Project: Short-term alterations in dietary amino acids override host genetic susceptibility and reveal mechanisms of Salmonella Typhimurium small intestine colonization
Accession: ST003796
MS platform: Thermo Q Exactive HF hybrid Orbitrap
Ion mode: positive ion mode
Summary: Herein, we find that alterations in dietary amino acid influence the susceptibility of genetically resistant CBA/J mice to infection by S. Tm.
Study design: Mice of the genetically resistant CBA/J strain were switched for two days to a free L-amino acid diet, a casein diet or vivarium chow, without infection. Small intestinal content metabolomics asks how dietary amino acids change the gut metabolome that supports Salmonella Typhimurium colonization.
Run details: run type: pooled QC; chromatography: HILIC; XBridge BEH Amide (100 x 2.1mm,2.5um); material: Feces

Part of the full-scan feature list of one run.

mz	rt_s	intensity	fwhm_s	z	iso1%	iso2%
397.206	365	4.5e5	2	1	18	-
350.121	365	2.2e6	2	1	15	-
187.108	365	2.0e6	2	-	-	-
389.132	365	1.3e6	2	1	19	-
495.296	365	6.0e5	4	1	32	-
722.315	365	4.6e5	7	1	34	-
311.121	365	2.9e6	2	1	12	-
347.095	365	1.1e6	2	1	15	-
244.079	365	7.1e5	3	-	-	-
70.065	365	1.2e6	2	-	-	-
173.173	365	4.7e5	6	-	-	-
162.050	366	1.4e6	1	1	6	-
226.045	366	5.4e5	2	-	-	-
165.131	366	1.6e6	6	1	7	-
170.163	366	8.0e5	4	-	-	-
122.063	366	5.0e5	4	-	-	-
90.977	367	9.3e5	1	-	-	-
196.181	367	4.9e5	5	-	-	-
158.964	368	2.9e6	1	-	-	-
297.079	368	4.6e5	4	-	-	-
365.067	368	4.4e5	4	1	17	-
351.264	368	5.4e5	11	-	-	-
70.065	369	2.6e6	4	-	-	-
193.151	369	2.1e6	5	-	-	-
201.052	369	4.9e5	5	-	-	-
567.959	370	6.6e5	5	1	14	-
161.038	370	9.0e5	5	-	-	-
228.022	370	2.0e6	4	1	7	-
499.971	370	1.0e6	5	1	13	-
703.933	370	4.2e5	5	1	20	-
241.155	370	3.0e6	15	1	14	-
431.984	371	1.2e6	5	1	11	-
363.996	371	1.2e6	4	1	11	-
635.946	371	5.3e5	5	1	17	-
736.856	371	4.2e5	6	-	-	-
702.863	371	2.3e6	5	1	11	-
770.850	371	1.8e6	6	-	-	-
169.986	372	3.5e6	2	-	-	-
804.844	372	4.0e5	6	1	15	-
634.876	372	2.9e6	5	1	11	4
162.112	372	1.7e6	2	-	-	-
906.825	372	8.9e5	6	1	15	-
838.838	372	1.2e6	6	1	19	-
974.812	372	6.4e5	6	1	23	-
228.956	372	5.6e5	5	-	-	-
373.948	373	1.3e6	4	1	7	6
441.935	373	1.1e6	4	1	8	-
577.910	373	5.4e5	6	-	-	-
305.960	374	2.6e6	5	-	-	-
237.973	374	1.6e6	4	1	4	4
509.923	374	8.8e5	5	1	9	-
372.103	374	7.1e5	10	1	22	-
645.897	374	4.2e5	7	1	14	-
713.885	374	4.0e5	6	1	15	-
148.004	374	2.4e6	5	1	3	-
639.274	374	4.1e5	4	1	28	-
225.146	375	6.5e5	6	1	11	-
189.123	376	4.4e5	9	-	-	-
270.156	376	1.0e6	5	1	12	-
154.095	376	4.9e5	6	-	-	-
128.018	376	3.9e5	6	-	-	-
617.292	376	1.0e6	6	1	34	-
162.113	377	1.9e6	3	-	-	-
184.095	377	5.7e5	5	1	9	-
868.438	377	6.8e5	4	2	102	-
879.429	377	4.1e5	3	2	90	-
857.447	378	1.1e6	5	2	87	-
160.097	378	4.6e5	6	-	-	-
695.378	380	6.5e5	6	1	39	-
200.139	380	5.1e5	6	1	10	-
116.071	381	2.8e6	2	-	-	-
141.066	381	5.1e5	11	-	-	-
497.134	381	4.6e5	8	1	19	-
241.155	382	2.6e6	5	-	-	-
259.092	383	1.6e6	5	1	10	-
280.129	384	9.5e5	6	-	-	-
162.113	384	2.1e6	8	-	-	-
401.287	384	7.0e5	4	1	21	-
294.142	384	5.1e5	6	1	17	-
281.074	384	3.9e5	5	-	-	-
389.132	384	1.7e6	7	1	18	-
302.111	384	1.3e6	4	1	15	-
260.160	384	8.4e5	8	1	12	-
290.171	384	7.5e5	8	-	-	-
367.144	384	6.9e5	4	1	23	-
282.142	385	1.5e6	5	1	12	-
555.254	385	4.6e5	5	1	24	-
539.280	385	4.2e5	5	1	24	-
417.245	385	1.3e6	4	1	18	-
171.169	385	1.9e6	1	-	-	-
116.071	385	2.3e6	9	-	-	-
312.153	385	1.5e6	5	1	14	-
266.160	385	1.4e6	5	1	12	-
317.182	385	1.3e6	8	1	15	-
277.089	385	5.1e5	6	-	-	-
206.072	386	2.8e6	6	1	18	-
233.150	386	8.9e5	4	-	-	-
384.114	386	5.9e5	4	-	-	-
244.079	386	4.4e5	6	-	-	-
243.134	386	4.2e5	6	-	-	-
353.179	386	1.4e6	7	1	17	-
118.086	386	1.4e6	44	-	-	-
366.095	386	4.4e5	9	-	-	-
383.116	386	1.3e6	5	-	-	-
331.197	386	1.2e6	5	1	16	-
143.082	387	6.9e5	6	-	-	-
383.190	387	4.7e5	7	-	-	-
592.306	387	2.1e6	6	1	26	-
570.324	387	1.2e6	5	-	-	-
295.129	387	8.7e5	4	1	15	-
482.258	387	5.4e5	7	1	23	-
524.269	387	4.8e5	8	-	-	-
204.056	388	1.2e6	5	-	-	-
411.221	388	4.9e5	7	1	21	-
214.130	388	3.1e6	4	1	9	-
246.145	388	2.5e6	8	-	-	-
171.169	389	1.5e6	9	-	-	-
326.168	389	7.2e5	7	1	15	-
244.111	389	6.9e5	5	1	12	39
523.285	389	4.9e5	5	1	33	-
365.179	389	4.7e5	12	-	-	-
486.199	390	4.6e5	5	1	21	-
209.103	390	4.8e5	5	-	-	-
304.187	390	4.8e5	8	1	18	-
650.312	391	2.2e6	6	1	29	7
452.248	391	1.2e6	6	1	25	-
424.216	391	4.6e5	7	-	-	-
628.330	391	2.6e6	5	1	27	6
460.276	391	1.6e6	6	1	23	-
156.033	391	1.3e6	5	-	-	-
430.266	392	7.4e5	6	-	-	-
687.403	392	4.4e5	5	-	-	-
124.087	392	3.5e6	5	1	7	-
208.181	393	8.2e5	5	1	13	-
239.114	393	7.0e5	6	1	12	-
251.106	393	5.5e5	7	-	-	-
225.146	393	4.7e5	4	-	-	-
190.107	394	2.0e6	2	-	-	-
337.150	394	4.1e5	6	1	19	-
494.258	394	3.2e6	6	1	20	3
241.116	394	2.1e6	10	1	9	-
472.277	394	2.0e6	6	1	24	-
637.866	394	1.2e6	6	2	74	-
648.857	394	5.3e5	6	2	78	-
953.603	394	7.8e5	5	1	48	19
504.318	394	4.2e5	8	-	-	-
359.132	395	4.7e5	5	-	-	-
477.305	395	1.1e6	5	2	59	-
312.153	395	1.1e6	6	1	14	-
324.153	395	4.6e5	7	-	-	-
354.163	395	4.0e5	12	-	-	-
190.107	395	2.7e6	4	1	10	-
375.187	395	4.9e5	4	-	-	-
468.243	395	4.2e5	7	-	-	-
332.181	396	7.9e5	11	-	-	-
253.118	396	1.2e6	10	1	14	-
346.197	396	6.3e5	5	-	-	-
116.071	396	1.4e6	13	-	-	-
644.434	396	4.7e5	5	1	33	-
446.261	396	5.4e5	6	1	21	-
310.176	397	3.1e6	9	1	15	-
302.171	397	1.4e6	6	1	17	-
884.438	397	6.4e5	4	2	93	-
383.116	397	1.9e6	4	1	13	-
198.097	397	5.4e5	5	-	-	-
343.197	397	4.6e5	25	-	-	-
587.340	397	6.9e5	5	-	-	-
258.134	397	6.0e5	6	-	-	-
230.139	397	4.5e5	8	-	-	-
321.116	397	4.4e5	5	1	16	-
344.181	398	1.0e6	6	1	18	-
247.129	398	6.8e5	5	1	15	-
366.166	398	4.1e5	5	-	-	-
173.092	398	1.9e6	5	1	8	-
615.335	398	5.8e5	7	-	-	-
244.079	398	4.3e5	4	-	-	-
373.281	398	1.4e6	5	1	20	-
609.322	398	5.1e5	6	-	-	-
73.537	398	4.4e5	8	-	-	-
463.219	398	4.3e5	6	-	-	-
498.340	398	4.1e5	11	-	-	-
257.150	398	6.1e5	5	-	-	-
616.366	399	1.1e6	5	1	34	7
207.080	399	9.2e5	5	1	11	-
637.316	399	4.8e5	6	1	29	-
387.224	399	4.3e5	8	-	-	-
211.071	399	5.7e5	4	-	-	-
331.197	399	1.4e6	6	1	16	-
328.186	399	9.2e5	7	1	19	-
317.140	399	7.4e5	19	-	-	-
724.351	399	4.7e5	5	1	36	-
197.090	399	1.3e6	2	1	10	-
175.108	400	2.8e6	8	-	-	-
184.072	400	2.2e6	4	1	8	-
260.161	400	7.7e5	6	1	14	-
333.155	400	7.7e5	4	1	20	-
141.066	400	7.5e5	6	1	9	-
282.142	400	5.9e5	4	1	13	-
353.179	400	2.3e6	5	1	15	-
334.140	400	1.3e6	5	1	20	-
638.348	400	4.5e5	5	1	39	-
130.050	401	1.2e6	5	1	6	-
477.212	401	4.1e5	5	1	25	-
211.105	402	6.5e5	4	-	-	-
552.286	402	5.3e5	5	1	19	-
188.103	402	5.0e5	5	-	-	-
258.156	402	4.5e5	5	-	-	-
277.089	402	1.1e6	6	-	-	-
230.096	402	1.8e6	3	1	11	6
875.496	402	4.7e5	4	1	53	-
551.282	403	2.1e6	5	-	-	-
478.264	403	8.5e5	6	1	29	7
362.192	403	6.3e5	8	-	-	-
456.282	403	6.0e5	9	-	-	-
230.096	403	2.0e6	2	1	10	-
731.354	403	1.7e6	5	1	35	7
143.082	403	1.4e6	5	-	-	-
368.073	403	4.3e5	4	-	-	-
154.098	404	4.6e5	6	-	-	-
201.984	404	6.8e5	1	-	-	-
127.050	405	4.9e5	8	-	-	-
290.171	405	1.4e6	5	1	13	-
338.087	405	4.2e5	6	1	18	-
148.043	406	1.4e6	6	1	6	5
215.150	406	1.2e6	5	1	10	-
136.062	406	4.8e5	7	-	-	-
284.160	406	1.5e6	13	-	-	-
134.081	406	9.4e5	3	-	-	-
292.202	406	7.6e5	5	1	19	-
489.266	406	6.3e5	5	1	19	-
294.146	406	9.8e5	4	1	16	-
176.092	407	3.1e6	2	-	-	-
266.160	407	1.3e6	5	1	13	-
134.081	408	9.6e5	3	1	7	-
559.308	408	5.2e5	5	1	26	-
332.181	408	6.3e5	6	1	16	-
219.010	409	1.6e6	5	1	4	10
258.145	409	6.7e5	6	1	12	-
620.963	409	4.0e5	4	1	16	30
319.140	409	4.0e5	6	-	-	-
120.011	410	9.5e5	5	-	-	-
323.003	410	6.0e5	4	-	-	-
315.166	410	5.3e5	5	1	15	-
320.124	410	5.1e5	5	1	18	-
616.819	410	1.5e6	5	2	64	-
305.134	410	9.9e5	4	1	16	-
212.103	411	2.3e6	5	-	-	-
190.098	411	1.2e6	2	-	-	-
247.140	411	1.2e6	5	1	10	-
294.101	412	8.5e5	9	1	12	-
530.282	412	6.5e5	6	1	29	-
259.104	412	4.3e5	5	1	12	-
407.229	412	4.1e5	7	-	-	-
260.161	412	2.1e6	5	1	14	-
342.130	412	1.6e6	6	-	-	-
318.166	412	9.1e5	8	-	-	-
449.206	412	5.1e5	5	1	21	-
277.118	412	6.4e5	5	1	16	-
276.155	413	1.2e6	14	1	15	-
240.036	413	1.0e6	6	-	-	-
247.129	414	3.5e6	16	1	12	-
258.109	414	1.8e6	6	1	11	-
317.182	414	7.0e5	6	1	17	-
146.081	414	4.8e5	6	-	-	-
458.308	414	9.9e5	5	1	24	-
190.098	414	1.8e6	6	-	-	-
229.118	414	1.7e6	5	1	11	-
279.155	414	4.8e5	8	-	-	-
239.103	414	1.0e6	5	1	11	-
280.090	414	5.0e5	4	1	9	-
357.213	414	4.7e5	7	1	18	-
316.137	415	6.8e5	5	-	-	-
322.212	415	6.0e5	4	1	21	-
228.134	415	6.6e5	4	1	10	-
277.089	415	3.1e6	4	1	10	2
510.303	415	9.8e5	4	1	28	-
268.127	415	7.8e5	3	1	10	-
278.117	415	6.6e5	3	1	10	-
348.176	415	5.8e5	5	1	20	-
230.114	415	5.8e5	17	1	10	-
272.134	415	5.0e5	4	1	12	-
391.218	415	4.4e5	6	1	19	-
373.281	415	4.2e5	5	-	-	-
256.081	415	6.2e5	4	1	12	-
279.101	416	4.8e5	5	1	13	-
133.074	416	4.6e5	1	-	-	-
984.989	416	4.8e5	4	2	63	-
126.103	417	7.0e5	1	-	-	-
401.287	417	6.0e5	5	1	19	-
377.214	417	6.0e5	3	1	15	-
876.951	417	4.9e5	6	2	74	-
301.150	417	4.5e5	7	-	-	-
984.487	417	4.1e5	4	-	-	-
219.134	417	1.5e6	6	1	11	-
90.055	417	1.1e6	2	-	-	-
485.251	417	6.9e5	4	1	34	-
354.213	417	4.0e5	4	1	18	-
74.096	417	3.5e6	37	-	-	-
902.733	418	1.1e6	5	-	-	-
902.482	418	1.1e6	6	2	82	-
114.066	418	6.4e5	2	-	-	-
902.231	418	5.5e5	5	-	-	-
460.240	418	4.4e5	5	-	-	-
253.166	418	5.3e5	8	-	-	-
217.130	418	2.4e6	3	1	8	-
903.234	418	5.2e5	6	-	-	-
389.203	418	4.9e5	14	-	-	-
290.171	419	1.2e6	6	-	-	-
206.165	419	1.4e6	5	1	14	-
74.096	420	3.3e6	4	-	-	-
114.066	420	1.0e6	2	-	-	-
136.048	420	6.6e5	6	-	-	-
423.271	420	1.1e6	4	1	21	-
320.181	420	4.7e5	6	-	-	-
131.693	420	4.4e5	7	-	-	-
264.143	420	4.3e5	5	-	-	-
525.285	420	4.2e5	2	1	25	-
132.462	420	4.2e5	7	-	-	-
367.205	420	1.3e6	5	1	25	5
154.059	420	1.2e6	6	1	6	-
285.128	420	4.4e5	4	-	-	-
133.074	421	2.4e6	5	1	6	-
375.187	421	1.2e6	7	1	16	-
205.118	421	1.5e6	6	1	10	-
109.076	421	1.2e6	4	-	-	-
771.388	422	6.8e5	5	-	-	-
281.113	422	2.7e6	5	-	-	-
74.096	422	3.3e6	3	-	-	-
509.276	423	1.6e6	5	1	30	-
198.089	423	1.2e6	5	-	-	-
110.027	423	4.1e5	5	-	-	-
282.116	423	3.9e5	5	-	-	-
685.460	423	3.9e5	5	1	33	-
387.271	424	4.7e5	6	1	23	-
145.097	424	7.3e5	4	-	-	-
411.208	424	5.3e5	4	1	17	-
521.806	424	4.1e5	6	2	61	-
356.120	425	4.9e5	5	1	16	-
246.108	425	4.1e5	4	1	14	16
254.111	425	6.3e5	4	-	-	-
264.101	425	5.3e5	6	-	-	-
232.129	425	2.7e6	5	1	11	-
118.086	425	8.9e5	7	-	-	-
225.098	425	5.7e5	4	-	-	-
633.380	425	5.1e5	5	1	23	-
126.103	426	2.0e6	2	-	-	-
203.103	426	1.6e6	5	1	9	-
91.059	426	1.4e6	5	-	-	-
467.250	426	1.8e6	6	1	27	4
313.114	426	1.0e6	12	-	-	-
118.086	426	9.1e5	24	-	-	-
464.248	426	8.8e5	5	1	23	-
187.108	426	6.9e5	11	-	-	-
279.155	426	4.9e5	7	1	25	-
632.376	426	1.6e6	5	-	-	-
704.382	426	1.5e6	4	1	33	-
442.266	426	1.1e6	5	1	22	-
726.364	426	6.6e5	4	1	32	-
471.256	426	5.7e5	6	1	25	-
492.239	426	4.6e5	4	-	-	-
244.140	426	1.0e6	4	-	-	-
269.124	426	7.4e5	5	1	13	-
230.150	426	4.0e5	4	-	-	-
314.107	426	3.9e5	12	-	-	-
189.123	427	2.4e6	2	-	-	-
402.235	427	6.0e5	4	1	22	-
556.155	427	4.9e5	6	1	23	-
342.166	427	2.5e6	6	1	18	-
294.100	427	1.4e6	12	1	12	-
334.093	427	6.7e5	11	1	13	-
409.206	427	5.3e5	5	1	14	-
331.197	427	5.0e5	8	1	19	-
387.224	427	1.1e6	6	-	-	-
74.096	427	3.3e6	3	-	-	-
315.170	427	5.0e5	4	1	26	-
146.081	428	1.5e6	14	-	-	-
314.171	428	1.2e6	16	-	-	-
662.398	428	6.5e5	4	1	32	-
401.312	428	6.3e5	5	-	-	-
311.124	428	1.0e6	4	1	16	-
189.123	428	3.6e6	2	1	10	-
342.156	428	1.7e6	5	1	20	-
212.103	428	8.7e5	5	1	12	-
851.460	428	6.1e5	4	1	19	-
840.519	428	5.1e5	4	1	40	-
357.213	428	4.6e5	7	-	-	-
259.005	429	5.7e5	4	-	-	-
179.049	429	4.5e5	5	-	-	-
288.155	429	7.7e5	12	1	14	-
373.281	429	1.3e6	5	-	-	-
396.185	429	5.5e5	5	1	21	-
374.203	430	1.7e6	5	1	15	-
199.091	430	9.1e5	5	-	-	-
851.711	430	5.1e5	4	-	-	-
430.302	430	6.3e5	6	1	27	-
641.442	430	4.8e5	5	1	22	-
303.166	430	9.0e5	5	1	15	-
658.424	430	6.4e5	5	1	35	-
990.985	430	4.5e5	5	2	101	-
294.218	430	3.9e5	5	1	19	-
